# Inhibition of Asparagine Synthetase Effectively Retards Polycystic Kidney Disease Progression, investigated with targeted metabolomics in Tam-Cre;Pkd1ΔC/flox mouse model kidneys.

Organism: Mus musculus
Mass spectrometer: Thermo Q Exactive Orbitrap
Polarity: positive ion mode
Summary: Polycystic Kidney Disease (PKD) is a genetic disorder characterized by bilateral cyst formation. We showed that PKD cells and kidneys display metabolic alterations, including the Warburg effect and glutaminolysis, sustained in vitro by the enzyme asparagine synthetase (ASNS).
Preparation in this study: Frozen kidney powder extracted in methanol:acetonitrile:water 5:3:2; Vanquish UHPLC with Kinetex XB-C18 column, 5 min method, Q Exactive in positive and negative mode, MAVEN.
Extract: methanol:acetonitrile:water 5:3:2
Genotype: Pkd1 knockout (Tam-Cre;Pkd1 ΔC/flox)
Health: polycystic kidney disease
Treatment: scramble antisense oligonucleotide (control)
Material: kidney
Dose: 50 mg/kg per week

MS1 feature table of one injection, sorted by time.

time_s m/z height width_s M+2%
148 477.282 4.1e5 1 -
148 908.552 3.9e5 1 15
148 371.277 2.3e5 4 -
148 526.395 1.7e5 1 -
148 524.275 1.6e5 3 -
148 380.301 1.3e5 2 -
148 349.295 1.1e5 4 -
148 864.526 3.8e5 1 14
148 482.369 2.2e5 1 -
148 618.421 2.1e5 1 -
148 722.505 2.0e5 1 -
148 487.324 1.4e5 1 -
148 322.295 1.2e5 4 -
148 869.482 8.7e4 1 -
148 705.487 8.5e4 1 -
148 428.301 6.0e5 1 -
148 433.256 3.9e5 1 -
148 678.479 2.2e5 2 -
148 683.474 8.5e4 1 -
148 790.536 8.4e4 9 -
149 820.500 3.0e5 2 15
149 438.343 2.2e5 1 -
149 443.298 2.2e5 1 -
149 315.174 1.6e5 1 -
149 426.218 1.3e5 2 -
149 440.385 9.0e4 2 -
149 574.395 1.9e5 2 -
149 399.272 1.8e5 2 -
149 394.316 1.7e5 2 -
149 776.473 2.8e5 2 -
149 634.453 2.1e5 2 -
149 384.274 1.9e5 2 -
149 355.245 1.8e5 1 -
149 389.230 1.4e5 2 -
149 350.290 1.1e5 1 -
150 590.426 2.8e5 2 -
150 530.369 1.9e5 2 -
150 639.447 1.1e5 1 -
150 737.403 8.2e4 1 -
150 732.447 2.6e5 1 -
150 535.324 8.4e4 1 -
150 546.400 2.9e5 2 -
150 688.421 1.5e5 2 -
150 586.453 1.1e5 1 -
150 617.435 8.6e4 2 -
150 637.494 2.3e5 2 -
150 104.107 1.8e5 1 -
151 502.374 2.6e5 2 -
151 486.343 1.6e5 2 -
151 542.426 1.4e5 4 -
151 507.329 1.2e5 2 -
151 644.395 9.6e4 1 -
151 595.421 9.1e4 1 -
151 99.014 8.3e4 3 -
151 458.348 3.1e5 2 -
151 463.303 1.8e5 2 -
151 419.277 1.7e5 2 -
151 573.408 1.3e5 1 -
151 190.135 3.9e5 1 -
151 414.321 2.1e5 2 -
151 498.400 2.0e5 2 -
151 551.395 1.3e5 1 -
151 370.295 1.1e5 2 -
151 442.316 9.6e4 2 -
151 438.342 7.8e4 2 -
152 285.334 6.6e5 8 -
152 454.374 1.7e5 1 -
152 714.214 7.8e4 11 54
152 529.382 1.6e5 2 -
152 410.348 1.7e5 2 -
152 415.303 9.7e4 1 -
153 507.369 2.0e5 1 -
153 366.321 2.0e5 2 -
153 463.131 1.4e5 1 -
153 445.120 8.3e4 1 -
153 485.356 2.5e5 2 -
153 322.295 1.5e5 2 -
153 305.269 9.5e4 2 -
153 327.251 1.7e5 1 -
153 487.833 1.1e5 1 -
154 465.820 1.6e5 1 -
154 463.343 3.7e5 1 -
154 151.098 2.8e5 10 -
154 72.081 1.7e5 2 -
154 443.807 1.5e5 2 -
154 576.466 1.2e5 5 -
154 194.140 1.0e5 2 -
154 179.129 9.7e4 5 -
154 818.061 7.9e4 2 -
154 96.068 2.1e5 4 -
154 441.329 1.8e5 1 -
154 138.066 1.3e5 4 -
154 98.512 1.3e6 6 -
154 224.056 2.1e5 1 -
154 177.113 1.4e5 6 -
155 554.393 3.0e5 7 -
155 161.082 2.9e5 3 -
155 569.364 1.3e5 6 -
155 175.098 1.3e5 4 -
155 152.082 1.1e5 7 -
155 99.014 8.1e4 2 -
155 645.498 2.4e5 2 -
155 167.129 2.4e5 3 -
155 649.450 1.2e5 2 -
155 533.415 8.7e4 6 -
156 144.982 1.2e6 12 -
156 378.321 3.4e5 2 -
156 605.424 2.2e5 2 -
156 776.576 2.0e5 1 -
156 600.468 1.3e6 2 7
156 680.348 1.4e5 1 -
156 682.364 9.1e4 1 -
156 556.442 2.2e6 2 5
156 531.408 1.8e6 6 -
156 654.332 1.2e6 1 6
156 553.390 9.5e5 6 -
156 637.305 5.7e5 1 -
156 561.397 4.5e5 2 -
156 772.528 4.0e5 15 -
156 659.287 3.0e5 1 -
156 533.345 1.1e5 2 -
157 202.135 6.3e5 2 -
157 517.371 6.3e5 2 -
157 688.521 3.8e5 2 -
157 201.127 1.1e5 1 -
157 693.476 1.0e5 1 -
157 218.130 9.4e4 1 -
157 111.020 8.5e5 5 -
157 644.495 6.6e5 2 -
157 489.319 7.9e4 3 -
158 473.345 1.0e6 2 3
158 773.531 1.9e5 14 -
158 135.079 1.5e5 5 -
158 121.064 1.5e5 6 -
158 398.232 1.0e5 1 -
158 496.421 8.4e4 2 -
158 429.319 1.8e6 2 3
158 87.092 1.4e6 1 -
158 97.076 1.1e6 4 -
158 385.292 9.0e5 2 -
158 122.071 5.6e5 4 -
158 112.087 5.5e5 1 -
158 363.310 5.1e5 2 -
158 107.061 2.9e5 2 -
158 86.080 2.7e5 8 -
158 70.065 2.7e5 3 -
158 125.071 2.6e5 2 -
158 101.108 1.9e5 1 -
158 407.337 1.3e5 2 -
158 200.093 1.2e5 2 -
158 452.395 1.1e5 2 -
158 408.368 1.1e5 2 -
158 152.082 1.1e5 4 -
158 564.429 8.0e4 6 -
158 117.066 1.2e5 2 -
158 71.060 8.3e4 11 -
158 100.063 3.5e5 1 -
159 380.337 1.9e6 2 2
159 175.098 1.5e5 2 -
159 569.385 8.9e4 6 -
159 177.077 8.6e4 2 -
159 428.373 2.2e6 7 4
159 304.300 4.6e5 11 -
159 427.245 1.4e5 2 -
159 806.062 1.1e5 29 -
159 422.290 1.0e5 1 -
159 795.069 9.0e4 19 -
159 405.264 7.8e4 1 -
160 338.342 1.8e6 4 3
160 478.293 8.0e4 5 -
160 140.082 1.8e6 4 -
160 123.079 1.0e6 2 -
160 95.061 4.7e5 2 -
160 96.068 2.4e5 1 -
160 96.056 2.3e5 5 -
160 82.053 1.5e5 4 -
160 128.118 1.3e6 4 -
160 114.074 3.0e5 4 -
160 129.066 2.7e5 8 -
160 138.066 1.8e5 4 -
160 126.066 9.1e4 1 -
160 119.082 8.9e4 4 -
160 139.098 8.8e4 1 -
161 380.337 1.8e6 2 3
161 385.292 1.2e6 2 -
161 111.020 7.9e5 3 -
161 363.310 4.7e5 2 -
161 98.512 1.2e6 8 -
161 144.982 1.2e6 17 -
161 362.326 1.0e5 1 -
162 336.311 1.5e6 2 -
162 341.266 1.3e6 1 -
162 319.284 8.5e5 2 -
162 368.425 1.9e5 19 -
162 364.342 1.4e5 2 -
162 305.303 1.0e5 10 -
162 454.389 4.7e5 6 -
162 640.536 8.2e4 4 -
162 104.107 8.7e4 7 -
163 146.980 6.0e5 71 -
